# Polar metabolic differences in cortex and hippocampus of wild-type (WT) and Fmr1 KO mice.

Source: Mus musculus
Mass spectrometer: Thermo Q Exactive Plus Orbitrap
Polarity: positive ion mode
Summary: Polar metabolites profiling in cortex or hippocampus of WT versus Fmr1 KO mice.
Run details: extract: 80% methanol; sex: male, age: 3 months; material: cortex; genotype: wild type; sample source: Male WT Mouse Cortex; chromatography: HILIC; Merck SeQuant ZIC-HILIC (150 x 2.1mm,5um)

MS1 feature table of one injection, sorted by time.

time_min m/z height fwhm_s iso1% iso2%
7.52 173.021 1.6e5 16 - -
7.52 332.075 8.8e4 13 - -
7.52 155.010 5.8e4 7 - -
7.52 133.101 5.0e4 10 - -
7.55 943.792 2.1e5 22 - -
7.55 422.105 1.1e5 17 - -
7.57 176.092 4.7e5 17 - -
7.57 406.132 4.2e5 19 16 -
7.57 308.091 3.9e5 38 - -
7.57 259.092 3.8e5 16 - -
7.57 291.155 2.3e5 20 - -
7.57 988.446 1.2e5 15 - -
7.57 127.050 7.4e4 7 - -
7.60 222.998 5.8e5 17 - -
7.60 140.995 2.4e5 20 - -
7.60 429.208 1.7e5 22 - -
7.60 278.993 1.6e5 17 - -
7.60 441.155 1.1e5 16 - -
7.60 300.975 1.1e5 15 - -
7.60 125.038 6.5e4 17 - -
7.60 669.681 6.1e4 6 - -
7.62 322.106 3.2e5 17 - -
7.62 244.980 1.3e5 17 - -
7.62 270.119 1.3e5 17 - -
7.62 389.104 1.2e5 22 - -
7.62 372.083 1.2e5 19 - -
7.62 384.150 1.0e5 17 - -
7.62 607.656 6.9e4 6 - -
7.62 360.140 5.4e4 10 - -
7.64 300.165 5.6e5 16 17 -
7.64 293.063 2.0e5 17 - -
7.64 340.198 1.3e5 19 - -
7.64 746.634 1.2e5 17 - -
7.64 131.118 1.1e5 23 - -
7.64 400.132 1.1e5 15 - -
7.64 351.158 1.0e5 16 - -
7.64 378.150 7.1e4 7 - -
7.64 298.097 6.3e4 17 - -
7.67 248.113 6.4e5 16 12 -
7.67 275.135 1.7e5 17 - -
7.67 639.831 1.1e5 16 - -
7.67 236.113 8.6e4 16 - -
7.67 255.107 8.1e4 12 - -
7.67 240.142 6.1e4 9 - -
7.69 350.101 2.2e5 20 - -
7.69 286.958 7.0e4 15 - -
7.72 689.201 3.9e5 14 - -
7.72 263.074 3.4e5 17 - -
7.72 606.654 2.6e5 23 95 -
7.72 402.094 2.5e5 16 - -
7.72 314.084 2.5e5 14 - -
7.72 247.140 1.9e5 17 - -
7.72 187.108 1.5e5 17 - -
7.72 176.128 1.5e5 16 - -
7.72 130.050 1.4e5 29 - -
7.72 212.084 9.1e4 19 - -
7.74 215.154 5.3e5 6 - -
7.74 349.117 4.5e5 19 - -
7.74 219.098 4.1e5 16 - -
7.74 192.050 2.1e5 46 - -
7.77 607.323 1.9e5 19 - -
7.77 813.961 1.5e5 12 - -
7.77 205.118 9.8e4 13 - -
7.77 488.235 9.3e4 16 - -
7.79 119.086 5.6e5 19 - -
7.79 688.894 5.2e5 7 - -
7.79 174.076 4.2e5 14 - -
7.79 276.191 2.0e5 16 - -
7.79 814.327 1.8e5 14 - -
7.79 337.160 1.5e5 9 - -
7.79 902.671 1.4e5 14 - -
7.79 101.060 1.1e5 33 - -
7.81 688.114 2.9e5 14 - -
7.81 258.064 1.4e5 9 - -
7.84 333.569 5.9e5 14 27 -
7.84 688.970 4.3e5 13 - -
7.84 355.170 3.8e5 13 - -
7.84 250.085 1.5e5 10 - -
7.84 147.065 1.2e5 16 - -
7.84 213.094 7.7e4 23 - -
7.86 110.071 6.2e5 7 - -
7.86 814.145 4.6e5 16 - -
7.86 265.085 3.9e5 16 - -
7.86 296.066 3.7e5 16 - -
7.86 290.134 3.2e5 14 - -
7.86 269.211 1.3e5 76 - -
7.88 814.053 3.8e5 9 - -
7.88 195.123 2.2e5 159 - -
7.91 361.087 4.8e5 14 - -
7.91 426.047 4.4e5 14 - -
7.91 813.868 4.2e5 7 - -
7.91 325.056 2.8e5 10 - -
7.91 283.110 2.5e5 10 - -
7.93 746.466 4.7e5 17 - -
7.93 895.657 3.6e5 7 - -
7.93 605.173 3.2e5 11 - -
7.96 262.102 5.6e5 14 - -
7.96 132.049 4.1e5 6 - -
7.96 261.118 3.2e5 13 - -
7.96 345.077 2.9e5 19 - -
7.96 559.157 2.7e5 9 - -
7.96 769.124 2.4e5 17 - -
7.98 370.052 5.6e5 24 - -
8.00 746.716 5.1e5 10 - -
8.03 695.131 5.4e5 20 - -
8.07 542.068 3.7e5 20 - -
8.17 795.183 4.7e5 20 - -
8.17 123.041 3.7e5 9 - -
8.19 136.048 6.1e5 17 - -
8.19 480.143 6.0e5 17 - -
8.19 72.056 5.7e5 21 - -
8.19 154.059 4.8e5 13 - -
8.19 115.064 3.3e5 9 - -
8.24 87.079 5.9e5 26 - -
8.29 264.143 6.2e5 21 - -
8.38 110.071 5.9e5 6 - -
8.38 169.058 3.5e5 6 - -
8.43 189.018 2.3e5 16 - -
8.45 367.149 5.2e5 20 - -
8.45 120.066 4.7e5 14 - -
8.45 173.092 3.1e5 11 - -
8.45 773.075 1.5e5 23 - -
8.48 189.123 4.7e5 13 - -
8.48 397.105 2.3e5 7 - -
8.50 171.076 4.9e5 14 - -
8.50 156.065 2.2e5 7 - -
8.52 167.048 4.9e5 14 - -
8.52 751.094 4.5e5 10 - -
8.52 147.056 3.4e5 7 - -
8.52 130.033 3.1e5 17 - -
8.52 112.040 2.4e5 8 - -
8.52 85.042 2.3e5 11 - -
8.52 95.013 2.2e5 10 - -
8.52 237.164 1.5e5 11 - -
8.55 152.038 3.8e5 13 - -
8.55 628.076 3.5e5 8 - -
8.55 647.133 3.1e5 10 - -
8.55 110.007 2.3e5 10 - -
8.55 398.032 2.0e5 13 - -
8.55 256.092 1.6e5 16 - -
8.57 184.062 6.1e5 30 - -
8.57 172.060 3.8e5 17 - -
8.57 90.092 1.5e5 7 - -
8.59 523.047 2.0e5 6 - -
8.59 114.111 1.7e5 10 - -
8.59 124.059 1.6e5 16 - -
8.59 126.038 1.4e5 13 - -
8.62 683.134 3.5e5 20 - -
8.62 689.046 2.8e5 23 - -
8.62 273.075 2.6e5 14 - -
8.62 479.114 2.4e5 11 - -
8.62 604.128 2.2e5 11 - -
8.62 87.041 1.8e5 10 - -
8.62 91.030 1.4e5 23 - -
8.64 162.022 4.4e5 20 - -
8.64 648.117 2.4e5 10 - -
8.66 523.104 5.1e5 13 - -
8.66 308.109 4.4e5 21 - -
8.66 308.105 3.3e5 11 - -
8.66 538.529 2.7e5 23 - -
8.66 229.085 2.0e5 16 - -
8.66 181.108 1.4e5 16 - -
8.69 425.043 2.5e5 17 - -
8.69 104.079 2.0e5 27 - -
8.69 245.059 1.8e5 25 - -
8.69 112.112 1.8e5 60 - -
8.69 290.080 1.6e5 16 - -
8.69 105.072 1.5e5 8 - -
8.71 384.114 4.8e5 25 - -
8.71 210.087 4.2e5 20 - -
8.71 76.022 2.7e5 18 - -
8.71 278.124 1.8e5 20 - -
8.71 141.139 1.6e5 17 - -
8.71 309.129 1.2e5 18 - -
8.73 130.086 2.0e5 24 - -
8.73 142.032 1.4e5 14 - -
8.76 217.066 2.1e5 23 - -
8.76 443.134 1.9e5 11 - -
8.76 315.142 1.7e5 25 - -
8.76 228.111 1.7e5 14 - -
8.76 116.017 1.3e5 18 - -
8.78 79.042 5.7e5 23 - -
8.78 148.054 5.6e5 17 - -
8.78 104.075 4.3e5 18 - -
8.78 291.064 2.9e5 20 - -
8.78 491.156 2.9e5 13 - -
8.78 148.004 2.7e5 7 - -
8.78 128.071 1.9e5 27 - -
8.78 104.037 1.8e5 13 - -
8.78 86.068 1.2e5 10 - -
8.78 104.036 1.2e5 17 - -
8.81 746.383 1.6e5 20 - -
8.81 77.022 1.4e5 20 - -
8.83 86.063 4.7e5 16 - -
8.83 104.082 3.2e5 14 - -
8.83 539.031 2.3e5 11 - -
8.83 184.053 2.2e5 14 - -
8.83 70.037 2.2e5 21 - -
8.83 615.173 2.1e5 14 - -
8.83 86.052 1.8e5 14 - -
8.83 104.063 1.5e5 18 - -
8.83 113.000 1.5e5 11 - -
8.83 86.069 1.2e5 10 - -
8.83 211.056 1.0e5 11 - -
8.85 184.046 5.7e5 11 - -
8.85 184.098 5.1e5 8 - -
8.85 298.096 3.7e5 14 - -
8.85 148.041 3.0e5 11 - -
8.85 689.201 2.3e5 13 - -
8.85 427.105 2.2e5 13 - -
8.85 222.029 1.8e5 13 - -
8.85 87.052 1.7e5 11 - -
8.88 184.087 4.3e5 18 - -
8.88 130.045 3.9e5 6 - -
8.88 129.139 2.1e5 46 - -
8.88 187.081 1.7e5 17 - -
8.88 174.076 1.2e5 7 - -
8.90 206.055 6.4e5 16 - -
8.90 184.099 5.5e5 13 - -
8.90 184.058 3.6e5 25 - -
8.90 611.101 2.5e5 14 - -
8.90 424.195 2.0e5 13 - -
8.90 346.047 1.7e5 16 - -
8.90 395.161 1.4e5 16 - -
8.90 735.118 1.2e5 7 - -
8.92 149.057 6.1e5 21 - -
8.92 148.050 2.8e5 21 - -
8.92 76.040 2.3e5 23 - -
8.92 252.108 1.5e5 10 - -
8.95 814.140 2.7e5 8 - -
8.95 111.056 1.8e5 26 - -
8.95 195.003 1.6e5 18 - -
8.97 70.029 5.0e5 21 - -
8.97 131.034 5.0e5 24 - -
8.97 560.078 4.5e5 23 - -
8.97 238.045 3.4e5 11 - -
8.97 98.024 3.3e5 20 - -
8.97 166.063 2.6e5 24 - -
8.97 130.057 1.9e5 10 - -
8.97 340.027 1.5e5 27 - -
8.97 85.042 1.4e5 20 - -
8.97 250.057 1.2e5 11 - -
8.97 132.057 9.4e4 17 - -
8.99 184.048 6.0e5 8 - -
8.99 85.029 5.7e5 23 - -
8.99 336.140 2.2e5 18 - -
9.02 130.054 3.8e5 13 - -
9.02 617.697 2.2e5 29 - -
9.04 84.048 2.3e5 11 - -
9.04 221.113 2.2e5 14 - -
9.06 148.080 5.3e5 28 - -
9.06 242.126 2.7e5 14 - -
9.06 168.044 2.0e5 14 - -
9.06 218.113 2.0e5 18 - -
9.06 200.201 1.8e5 167 - -
9.09 148.056 6.5e5 10 - -
9.09 224.103 5.5e5 16 - -
9.09 93.045 4.1e5 16 - -
9.09 95.061 3.4e5 18 - -
9.09 157.074 3.1e5 20 - -
9.09 98.060 2.8e5 18 - -
9.09 203.048 2.8e5 18 - -
9.09 116.107 1.1e5 37 - -
9.11 116.071 5.7e5 17 - -
9.11 173.021 5.1e5 21 - -
9.11 113.071 4.7e5 17 - -
9.11 450.018 2.9e5 26 - -
9.11 284.053 2.2e5 21 - -
9.11 115.087 2.0e5 14 - -
9.11 156.083 2.0e5 10 - -
9.11 706.511 1.8e5 39 - -
9.11 117.038 1.5e5 23 - -
9.11 511.096 1.5e5 17 - -
9.11 114.055 1.4e5 17 - -
9.11 119.065 1.4e5 16 - -
9.11 219.097 1.4e5 16 - -
9.11 81.045 1.1e5 10 - -
9.13 689.202 3.1e5 9 - -
9.13 212.091 1.6e5 10 - -
9.13 135.042 1.0e5 7 - -
9.16 271.104 2.5e5 24 - -
9.16 264.039 2.1e5 13 - -
9.16 814.054 1.9e5 14 - -
9.16 156.070 1.9e5 9 - -
9.16 323.002 1.7e5 13 - -
9.16 422.105 1.4e5 14 - -
9.16 280.103 1.2e5 13 - -
9.16 111.044 1.0e5 13 - -
9.16 184.181 1.0e5 50 - -
9.16 230.991 9.8e4 14 - -
9.18 215.154 5.3e5 4 - -
9.18 188.055 2.2e5 14 - -
9.18 102.092 1.8e5 69 - -
9.18 274.092 1.4e5 26 - -
9.18 128.071 1.0e5 46 - -
9.21 245.113 4.2e5 26 - -
9.21 113.000 3.5e5 14 - -
9.21 706.225 3.0e5 17 - -
9.21 378.071 2.3e5 14 - -
9.21 408.090 2.3e5 10 - -
9.21 310.113 2.2e5 16 - -
9.21 880.928 1.8e5 13 - -
9.21 292.102 1.8e5 21 - -
9.21 360.060 1.4e5 10 - -
9.21 151.087 9.6e4 11 - -
9.21 118.065 9.3e4 43 - -
9.23 617.948 5.4e5 43 - -
9.23 115.123 3.9e5 136 - -
9.23 618.199 3.6e5 36 - -
9.23 249.063 3.1e5 17 - -
9.23 82.014 2.4e5 32 - -
9.23 270.100 2.4e5 13 - -
9.23 245.061 2.3e5 11 - -
9.23 458.080 2.0e5 13 - -
9.23 168.066 1.6e5 19 - -
9.23 630.070 1.6e5 10 - -
9.23 259.092 1.5e5 14 - -
9.23 277.116 1.5e5 13 - -
9.23 129.055 1.4e5 159 - -
9.23 131.118 1.3e5 65 - -
9.23 345.140 1.2e5 11 - -
9.23 239.149 1.2e5 55 - -
9.23 347.025 1.1e5 12 - -
9.25 282.118 2.1e5 19 - -
9.25 120.066 1.7e5 22 - -
9.25 96.045 1.5e5 40 - -
9.28 205.082 4.6e5 19 - -
9.28 617.823 4.6e5 32 - -
9.28 215.103 3.5e5 17 - -
9.28 615.154 2.1e5 19 - -
9.28 297.034 1.9e5 14 - -
9.30 269.211 1.0e5 58 - -
9.30 320.110 8.8e4 7 - -
9.33 618.073 4.9e5 52 - -
9.33 123.041 3.8e5 39 - -
9.33 405.009 1.7e5 17 - -
9.33 234.077 1.1e5 22 - -
9.33 353.062 8.5e4 6 - -
9.35 97.076 2.1e5 36 - -
9.35 706.368 1.9e5 39 - -
9.35 98.097 1.1e5 58 - -
9.35 126.055 8.0e4 14 - -
9.35 569.056 7.3e4 12 - -
9.35 416.071 7.3e4 7 - -
9.35 193.134 6.2e4 12 - -
9.37 202.180 2.0e5 131 - -
9.37 706.082 1.8e5 32 - -
9.37 466.062 1.3e5 12 - -
9.37 193.036 1.2e5 23 - -
9.37 259.129 1.1e5 16 - -
9.37 749.107 9.2e4 7 - -
9.40 191.066 2.1e5 22 - -
9.40 100.022 1.5e5 27 - -
9.40 130.086 6.5e4 12 - -
9.40 148.097 6.5e4 25 - -
9.40 172.170 6.4e4 22 - -
9.40 260.053 6.0e4 6 - -
9.42 262.103 3.2e5 30 - -
9.42 175.083 1.7e5 19 - -
9.42 417.376 1.1e5 50 - -
9.42 205.022 9.8e4 14 - -
9.42 159.149 8.7e4 27 - -
9.45 705.939 2.6e5 49 - -
9.45 689.125 1.5e5 14 - -
9.45 428.275 5.7e4 6 - -
9.47 305.027 2.7e5 19 - -
9.47 148.071 2.0e5 19 - -
9.47 343.012 1.7e5 16 - -
9.47 746.469 1.4e5 12 - -
9.47 371.036 1.2e5 17 - -
9.47 466.021 8.4e4 7 - -
9.49 139.123 5.3e5 139 - -
9.49 194.085 2.1e5 150 - -
9.49 225.131 1.7e5 159 - -
9.49 255.064 1.2e5 20 - -
9.49 279.093 1.2e5 36 - -
9.49 84.081 1.2e5 50 - -
9.49 241.154 9.0e4 25 - -
9.49 142.032 7.9e4 14 - -
9.49 133.101 6.5e4 13 - -
9.52 490.073 6.0e5 19 15 -
9.52 164.008 5.6e5 25 - -
9.52 220.004 2.9e5 22 - -
9.52 843.476 8.5e4 9 - -
9.52 353.114 7.7e4 13 - -
9.52 631.092 7.2e4 10 - -
9.52 284.961 7.1e4 32 - -
9.54 424.064 2.8e5 17 - -
9.54 101.060 9.4e4 40 - -
9.54 171.100 8.8e4 36 - -
9.54 330.130 7.5e4 7 - -
9.54 131.163 6.4e4 22 - -
9.54 162.022 6.2e4 26 - -
9.57 814.237 9.8e4 10 - -
9.57 142.022 9.2e4 12 - -
9.57 205.086 9.0e4 23 - -
9.57 590.711 8.2e4 12 - -
9.57 324.217 6.6e4 32 - -
9.57 95.086 6.4e4 23 - -
9.57 213.160 6.0e4 9 - -
